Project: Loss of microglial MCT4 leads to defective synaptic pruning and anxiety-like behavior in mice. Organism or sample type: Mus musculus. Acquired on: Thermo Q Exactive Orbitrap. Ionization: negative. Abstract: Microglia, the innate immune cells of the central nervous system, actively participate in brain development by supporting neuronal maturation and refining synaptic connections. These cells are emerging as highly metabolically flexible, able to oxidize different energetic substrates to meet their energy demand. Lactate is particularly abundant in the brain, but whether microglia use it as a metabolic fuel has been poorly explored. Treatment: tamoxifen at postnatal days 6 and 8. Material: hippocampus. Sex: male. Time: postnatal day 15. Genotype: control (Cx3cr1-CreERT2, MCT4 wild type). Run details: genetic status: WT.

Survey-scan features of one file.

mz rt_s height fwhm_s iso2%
460.963 47 1.5e4 2 -
364.945 47 1.4e4 4 -
888.813 47 1.1e4 2 -
584.938 48 1.0e5 3 -
598.954 48 8.6e4 2 25
614.928 48 7.8e4 3 -
100.998 48 6.9e4 2 -
682.915 48 5.6e4 3 -
696.931 48 4.6e4 2 -
680.957 48 3.3e4 2 -
616.926 48 2.3e4 2 -
586.936 48 2.0e4 2 -
778.933 48 2.0e4 2 -
750.902 48 1.9e4 2 -
766.876 48 1.5e4 2 -
600.912 48 9.3e4 3 -
630.901 48 4.2e4 2 -
722.848 48 2.8e4 3 -
712.905 48 2.8e4 2 -
602.911 48 2.5e4 2 -
764.917 48 2.1e4 2 -
558.902 48 1.8e4 4 -
736.863 48 1.6e4 2 -
820.826 48 1.3e4 2 -
728.878 48 1.3e4 2 -
392.937 49 1.0e5 4 -
488.919 49 8.4e4 4 -
460.924 49 6.8e4 4 -
586.896 49 6.5e4 3 -
504.893 49 6.1e4 3 -
490.915 49 5.6e4 3 -
616.885 49 5.4e4 2 -
698.888 49 4.4e4 3 -
548.899 49 4.3e4 2 -
602.870 49 3.8e4 3 -
534.883 49 3.7e4 2 -
452.919 49 3.5e4 3 -
640.846 49 3.3e4 3 -
654.861 49 3.3e4 2 -
438.904 49 3.3e4 3 -
542.870 49 3.2e4 4 -
684.873 49 3.2e4 3 -
226.976 49 2.8e4 3 -
506.890 49 2.6e4 2 -
588.894 49 2.6e4 2 -
520.868 49 2.0e4 2 -
618.885 49 2.0e4 2 -
670.835 49 1.8e4 2 -
700.888 49 1.7e4 2 -
478.896 49 1.7e4 2 -
141.024 49 1.7e4 3 -
391.946 49 1.6e4 3 -
604.869 49 1.6e4 2 -
782.850 49 1.5e4 2 -
572.859 49 1.4e4 3 -
492.912 49 1.3e4 2 -
314.905 49 1.2e4 3 -
534.903 49 1.1e4 2 -
129.966 49 1.1e4 2 -
210.962 49 1.0e5 4 -
378.921 49 9.2e4 4 -
324.913 49 7.5e4 3 -
310.934 49 5.8e4 3 -
376.927 49 4.8e4 4 -
278.950 49 4.4e4 5 -
422.890 49 4.2e4 3 -
476.898 49 3.9e4 4 -
376.906 49 3.8e4 5 -
446.909 49 3.7e4 5 -
474.903 49 3.0e4 3 -
490.877 49 2.5e4 3 -
528.854 49 2.5e4 3 -
626.831 49 2.4e4 4 -
572.881 49 2.3e4 3 -
558.844 49 2.1e4 3 -
394.935 49 2.1e4 3 -
326.911 49 2.1e4 2 -
380.919 49 2.0e4 4 -
296.958 49 1.9e4 3 -
656.820 49 1.9e4 2 -
474.883 49 1.8e4 3 -
242.950 49 1.8e4 3 -
588.855 49 1.8e4 2 -
271.081 49 1.4e4 4 -
596.842 49 1.4e4 5 -
424.888 49 1.4e4 2 -
160.967 49 1.4e4 5 -
628.829 49 1.1e4 2 -
280.944 49 7.7e4 5 -
364.905 49 6.5e4 3 -
392.901 49 5.8e4 4 -
362.890 49 5.4e4 3 -
294.924 49 5.3e4 3 -
296.918 49 4.8e4 3 -
394.895 49 4.7e4 3 -
226.936 49 4.2e4 3 -
294.903 49 4.2e4 3 -
212.956 49 3.5e4 5 -
137.995 49 3.4e4 7 -
310.898 49 3.0e4 3 -
462.883 49 3.0e4 3 -
380.880 49 2.7e4 2 -
460.867 49 2.5e4 3 -
446.851 49 2.3e4 3 -
430.877 49 2.3e4 3 -
432.893 49 2.2e4 2 -
314.980 49 2.2e4 6 -
378.885 49 2.0e4 4 -
233.008 49 1.9e4 2 -
408.875 49 1.9e4 2 -
448.867 49 1.9e4 2 -
544.828 49 1.7e4 2 -
392.880 49 1.7e4 3 -
241.091 49 1.7e4 8 -
217.033 49 1.6e4 2 -
362.911 49 1.6e4 5 -
256.947 49 1.5e4 4 -
520.887 49 1.2e4 3 -
136.027 49 1.0e4 2 -
266.929 50 4.1e4 3 -
196.946 50 2.5e4 3 -
203.018 50 2.1e4 3 -
378.864 50 2.0e4 2 -
218.992 50 1.9e4 2 -
514.839 50 1.7e4 2 -
266.911 50 1.1e4 3 -
334.897 50 9.7e3 2 -
264.913 50 9.4e4 3 -
248.939 50 6.3e4 3 -
348.874 50 4.9e4 3 -
280.887 50 4.6e4 3 -
332.901 50 3.7e4 3 -
219.014 50 2.9e4 2 -
198.941 50 2.7e4 3 -
350.890 50 2.6e4 3 -
282.902 50 2.4e4 3 -
212.090 50 2.1e4 7 -
364.849 50 1.9e4 3 -
320.880 50 1.8e4 3 -
304.906 50 1.6e4 3 -
316.927 50 1.6e4 3 -
416.862 50 1.5e4 3 -
257.065 50 1.5e4 3 -
432.836 50 1.5e4 3 -
336.874 50 1.5e4 3 -
146.951 50 1.4e4 3 -
289.067 50 1.2e4 5 -
187.119 50 1.2e4 4 -
500.823 50 1.1e4 2 -
212.920 50 1.1e4 4 -
303.083 50 1.1e4 6 -
402.846 50 1.1e4 2 -
400.888 50 1.0e4 3 -
366.864 50 1.0e4 2 -
388.867 50 1.0e4 2 -
102.955 50 9.7e3 4 -
300.889 50 8.0e3 3 -
234.923 51 7.7e4 4 -
222.902 51 6.6e4 4 -
266.872 51 6.0e4 3 -
206.928 51 5.1e4 4 -
176.983 51 4.8e4 8 -
168.951 51 4.6e4 4 -
192.957 51 4.1e4 7 -
334.859 51 3.5e4 3 -
198.074 51 3.5e4 3 -
214.048 51 3.2e4 3 -
166.935 51 3.0e4 5 -
306.864 51 2.9e4 3 -
304.848 51 2.8e4 3 -
152.977 51 2.6e4 6 -
182.909 51 2.6e4 4 -
288.874 51 2.6e4 4 -
318.885 51 2.6e4 3 -
228.064 51 2.6e4 4 -
252.913 51 2.5e4 3 -
238.876 51 2.4e4 4 -
290.890 51 2.4e4 4 -
123.979 51 2.3e4 3 -
180.930 51 2.2e4 7 -
180.951 51 2.2e4 3 -
236.917 51 2.0e4 4 -
184.925 51 2.0e4 3 -
270.003 51 1.8e4 7 -
172.986 51 1.8e4 4 -
102.961 51 1.7e4 5 -
142.997 51 1.7e4 7 -
196.925 51 1.7e4 5 -
220.944 51 1.6e4 4 -
350.833 51 1.5e4 2 -
372.836 51 1.5e4 2 -
268.887 51 1.5e4 3 -
190.954 51 1.5e4 5 -
236.939 51 1.5e4 3 -
300.964 51 1.4e4 7 -
268.870 51 1.4e4 3 -
282.866 51 1.3e4 3 -
218.949 51 1.2e4 7 -
274.916 51 1.1e4 3 -
205.034 51 1.1e4 8 -
318.864 51 1.1e4 3 -
320.822 51 1.1e4 2 -
282.885 51 1.1e4 4 -
302.911 51 1.1e4 4 -
356.862 51 9.7e3 3 -
224.900 51 9.4e3 3 -
272.901 51 8.8e3 4 -
286.948 51 8.8e3 9 -
223.972 51 8.6e3 6 -
118.929 51 7.5e3 2 -
198.049 51 7.4e3 3 -
271.998 51 7.0e3 6 -
216.928 51 6.8e3 10 -
326.941 51 6.7e3 5 -
160.948 51 6.3e4 5 -
178.941 51 6.3e4 7 -
220.886 51 6.2e4 5 -
222.134 51 5.3e4 5 -
236.861 51 4.3e4 5 -
204.912 51 2.2e4 6 -
200.923 51 1.7e4 6 -
252.896 51 1.6e4 3 -
260.879 51 1.6e4 5 -
216.897 51 1.6e4 6 -
198.904 51 1.6e4 6 -
276.853 51 1.4e4 4 -
230.913 51 1.2e4 6 -
266.892 51 1.0e4 3 -
207.998 51 9.9e3 12 -
302.890 51 9.4e3 3 -
222.885 51 9.4e3 5 -
284.885 51 8.9e3 4 -
256.995 51 8.7e3 6 -
202.912 51 8.4e3 5 -
258.953 51 8.4e3 9 -
118.956 51 8.2e3 6 -
100.998 52 6.9e4 2 -
99.990 52 1.2e4 5 -
97.003 52 1.1e4 39 -
90.008 52 1.1e4 35 -
124.014 52 9.5e3 11 -
66.008 52 8.0e3 39 -
342.825 52 6.9e3 4 -
198.961 52 6.0e3 7 -
184.946 52 9.2e3 5 -
256.919 52 5.2e3 8 -
208.118 53 3.9e4 6 -
182.930 53 2.2e4 5 -
72.968 53 1.6e4 10 -
138.940 53 1.1e4 6 -
244.938 53 9.5e3 6 -
95.984 53 9.1e3 6 -
144.974 53 7.9e3 5 -
242.922 53 7.9e3 9 -
184.949 53 5.0e3 4 -
230.922 53 4.8e3 4 -
232.902 53 4.0e3 5 -
100.984 53 4.8e4 17 -
194.102 53 3.0e4 6 -
178.933 53 2.5e4 6 -
150.946 53 2.4e4 12 -
214.939 53 1.2e4 7 -
188.902 53 1.1e4 5 -
134.924 53 1.0e4 6 -
306.076 53 9.4e3 11 -
255.987 53 8.5e3 6 -
194.876 53 7.4e3 6 -
216.918 53 7.0e3 7 -
232.892 53 6.7e3 7 -
296.894 53 6.4e3 7 -
312.925 53 5.7e3 6 -
236.887 53 4.9e3 4 -
162.967 54 6.6e4 18 -
172.928 54 1.5e4 6 -
161.893 54 1.5e4 43 -
184.001 54 1.4e4 7 -
229.011 54 1.3e4 14 -
210.913 54 1.3e4 11 -
168.042 54 1.2e4 14 -
153.066 54 1.1e4 5 -
238.888 54 1.1e4 9 -
254.874 54 9.1e3 5 -
244.905 54 8.0e3 6 -
214.927 54 7.2e3 14 -
208.985 54 6.8e3 6 -
268.899 54 6.5e3 7 -
254.863 54 6.2e3 5 -
272.933 54 5.9e3 9 -
284.873 54 5.4e3 3 -
131.045 54 5.4e3 18 -
175.043 54 5.2e3 10 -
270.935 54 5.0e3 6 -
134.915 54 4.6e3 5 -
266.884 54 4.1e3 4 -
130.050 55 1.1e4 15 -
147.048 55 8.7e3 17 -
228.906 55 7.9e3 13 -
174.917 55 6.2e3 5 -
280.899 55 4.3e3 3 -
133.013 55 3.5e4 13 -
168.027 55 1.5e4 15 -
260.025 55 5.5e3 12 -
105.018 55 5.4e3 50 -
118.941 55 5.0e3 12 -
160.060 55 4.9e3 16 -
241.059 55 4.8e3 14 -
168.017 55 4.3e3 4 -
194.936 56 2.2e4 13 -
158.892 56 1.6e4 41 -
172.916 56 1.6e4 12 -
290.944 56 1.4e4 9 -
200.911 56 9.2e3 13 -
88.986 56 8.5e3 39 -
348.043 56 7.5e3 21 -
369.021 56 7.3e3 14 -
118.950 56 7.0e3 13 -
135.044 56 5.9e3 31 -
122.031 56 5.4e3 10 -
215.009 57 5.4e3 16 -
187.108 57 6.7e3 6 -
351.034 58 3.1e4 4 -
201.112 58 1.0e4 4 -
117.018 58 6.8e3 13 -
76.002 58 6.4e3 48 -
373.016 58 6.2e3 3 -
289.055 58 3.8e4 3 -
305.029 58 3.2e4 6 -
335.061 58 2.9e4 3 -
365.050 58 2.4e4 3 -
268.070 58 1.6e4 3 -
323.029 58 1.3e4 6 -
351.055 58 1.2e4 3 -
349.076 58 1.2e4 3 -
345.022 58 9.6e3 7 -
351.025 58 8.2e3 2 -
387.032 58 7.1e3 2 -
228.993 58 4.9e3 5 -
397.031 58 4.7e3 2 -
282.084 59 6.3e4 3 -
227.067 59 2.5e4 4 -
226.996 59 1.9e4 12 -
342.087 59 8.9e3 7 -
273.072 59 6.2e3 3 -
354.061 59 6.1e3 29 -
287.088 59 5.7e3 2 -
98.972 59 4.2e3 3 -
347.039 59 6.3e4 23 -
138.979 59 1.1e4 39 -
96.983 59 7.0e3 46 -
254.959 59 6.8e3 39 -
226.948 59 6.0e3 43 -
76.986 59 5.2e3 16 -
356.103 59 4.7e3 6 -
185.081 59 3.9e3 3 -
184.949 59 3.6e3 3 -
134.972 60 4.4e4 36 -
240.943 60 1.1e4 21 -
362.050 60 1.1e4 20 -
103.002 60 9.5e3 12 -
143.045 60 8.6e3 52 -
163.061 60 7.0e3 40 -
136.961 60 6.7e3 15 -
144.974 60 6.4e3 4 -
229.998 60 6.0e3 36 -
178.984 60 4.3e3 15 -
192.919 60 4.0e3 10 -
227.201 60 3.8e3 8 -
302.963 60 3.7e3 5 -
172.957 60 7.5e4 47 -
134.046 60 5.4e4 11 -
174.946 60 2.5e4 30 -
212.910 60 7.6e3 21 -
154.946 61 2.2e4 48 -
171.005 61 5.6e3 20 -
187.097 61 4.2e3 8 -
134.035 61 1.9e4 52 -
100.002 61 1.7e4 61 -
140.045 61 1.6e4 39 -
93.008 61 1.1e4 43 -
109.003 61 4.6e3 9 -
95.979 62 3.8e4 47 -
125.034 62 3.2e4 43 -
108.019 62 2.7e4 51 -
101.034 62 2.1e4 54 -
195.905 62 1.9e4 27 -
98.034 62 1.5e4 45 -
156.920 62 1.1e4 15 -
383.114 62 8.2e3 2 -
79.029 62 6.1e3 50 -
84.020 62 4.9e3 13 -
99.055 62 4.1e3 10 -
92.024 62 6.7e4 53 -
107.024 62 4.2e4 53 -
136.050 62 3.3e4 50 -
139.050 62 1.4e4 43 -
96.975 62 1.3e4 14 -
169.061 62 1.1e4 54 -
98.970 62 1.1e4 11 -
115.013 62 1.0e4 41 -
94.028 62 8.6e3 53 -
